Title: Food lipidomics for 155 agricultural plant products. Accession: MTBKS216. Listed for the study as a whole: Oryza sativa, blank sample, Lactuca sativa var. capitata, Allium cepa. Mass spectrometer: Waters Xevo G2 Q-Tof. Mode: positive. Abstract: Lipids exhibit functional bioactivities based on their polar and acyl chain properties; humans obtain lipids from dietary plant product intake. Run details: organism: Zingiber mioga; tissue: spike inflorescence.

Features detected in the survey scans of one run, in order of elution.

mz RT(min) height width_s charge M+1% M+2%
151.125 12.26 3.7e2 6 - - -
188.959 12.26 8.1e2 7 - - -
301.216 12.26 6.0e2 7 - - -
183.148 12.27 7.5e2 3 - - -
170.126 12.27 1.3e3 2 - - -
190.953 12.28 5.1e2 2 - - -
690.504 12.28 1.3e3 8 - - -
970.937 12.28 5.8e2 2 - - -
718.514 12.29 4.7e2 3 - - -
139.125 12.29 4.4e2 4 - - -
139.043 12.29 3.7e2 1 - - -
147.932 12.29 1.5e3 9 - - -
114.092 12.29 4.7e2 3 - - -
167.037 12.29 3.6e2 4 - - -
219.176 12.29 3.4e2 3 - - -
427.378 12.29 7.5e2 6 - - -
188.956 12.30 7.9e2 2 - - -
391.282 12.31 1.7e3 7 - - -
716.514 12.31 3.3e2 2 - - -
758.564 12.32 3.9e2 2 - - -
139.121 12.32 3.4e2 1 - - -
714.503 12.32 9.0e2 1 - - -
695.458 12.33 4.2e2 4 - - -
758.581 12.33 3.9e2 2 - - -
183.153 12.33 5.4e2 4 - - -
688.485 12.34 5.2e2 1 - - -
183.146 12.35 6.1e2 1 - - -
128.106 12.35 6.0e2 3 - - -
190.959 12.35 9.2e2 4 - - -
199.172 12.36 4.0e2 2 - - -
714.511 12.36 7.1e2 3 - - -
129.106 12.36 3.9e2 3 - - -
183.150 12.37 5.5e2 1 - - -
758.571 12.37 3.7e2 2 - - -
128.109 12.38 7.2e2 1 - - -
188.961 12.38 7.8e2 4 - - -
167.036 12.38 5.1e2 8 - - -
301.223 12.39 7.1e2 5 - - -
111.092 12.39 9.5e2 6 - - -
156.140 12.40 4.0e2 2 - - -
149.025 12.40 1.3e3 19 - - -
279.157 12.40 1.0e3 1 - - -
139.126 12.40 5.2e2 5 - - -
391.279 12.40 1.8e3 3 - - -
391.285 12.41 1.8e3 9 1 30 -
427.373 12.41 9.1e2 2 - - -
188.959 12.41 7.6e2 5 - - -
1517.441 12.41 4.7e2 2 - - -
758.556 12.41 4.6e2 2 - - -
171.150 12.42 5.4e2 10 - - -
142.121 12.42 4.7e2 1 - - -
279.163 12.43 3.5e2 4 - - -
183.146 12.43 6.4e2 2 - - -
301.216 12.43 6.1e2 2 - - -
114.093 12.43 5.5e2 4 - - -
714.519 12.43 4.1e2 2 - - -
128.107 12.44 4.1e2 4 - - -
111.096 12.46 7.1e2 2 - - -
190.959 12.46 9.7e2 6 - - -
171.153 12.46 5.8e2 2 - - -
716.525 12.47 6.4e2 3 - - -
301.216 12.47 5.0e2 9 - - -
714.496 12.47 4.9e2 2 - - -
139.121 12.47 3.4e2 8 - - -
171.102 12.47 4.2e2 3 - - -
690.511 12.48 1.5e3 2 1 28 -
715.500 12.48 3.7e2 4 - - -
156.139 12.50 5.3e2 3 - - -
118.087 12.50 3.8e2 4 - - -
575.495 12.50 3.5e2 1 - - -
167.032 12.51 6.3e2 5 - - -
151.125 12.51 5.7e2 3 - - -
188.961 12.52 6.9e2 4 - - -
129.103 12.52 5.8e2 2 - - -
427.377 12.53 4.9e2 1 - - -
183.147 12.53 6.3e2 4 - - -
188.958 12.54 8.6e2 5 - - -
125.106 12.54 6.7e2 1 - - -
128.105 12.54 3.7e2 2 - - -
391.282 12.56 1.5e3 9 - - -
392.292 12.56 6.4e2 2 - - -
199.169 12.56 5.0e2 3 - - -
139.122 12.56 4.9e2 2 - - -
279.160 12.56 4.6e2 4 - - -
427.381 12.58 5.9e2 3 - - -
129.102 12.58 4.0e2 2 - - -
111.092 12.59 9.4e2 9 1 11 -
690.509 12.59 6.0e2 1 - - -
719.456 12.59 5.2e2 2 - - -
149.931 12.59 1.2e3 16 - - -
183.150 12.59 5.2e2 4 - - -
151.121 12.59 4.2e2 2 - - -
118.088 12.60 4.8e2 3 - - -
188.960 12.61 8.2e2 4 - - -
139.116 12.61 3.4e2 2 - - -
114.091 12.61 3.8e2 7 - - -
720.543 12.62 5.8e2 2 - - -
129.104 12.62 4.5e2 7 - - -
690.518 12.66 7.7e2 3 - - -
758.576 12.66 4.2e2 2 - - -
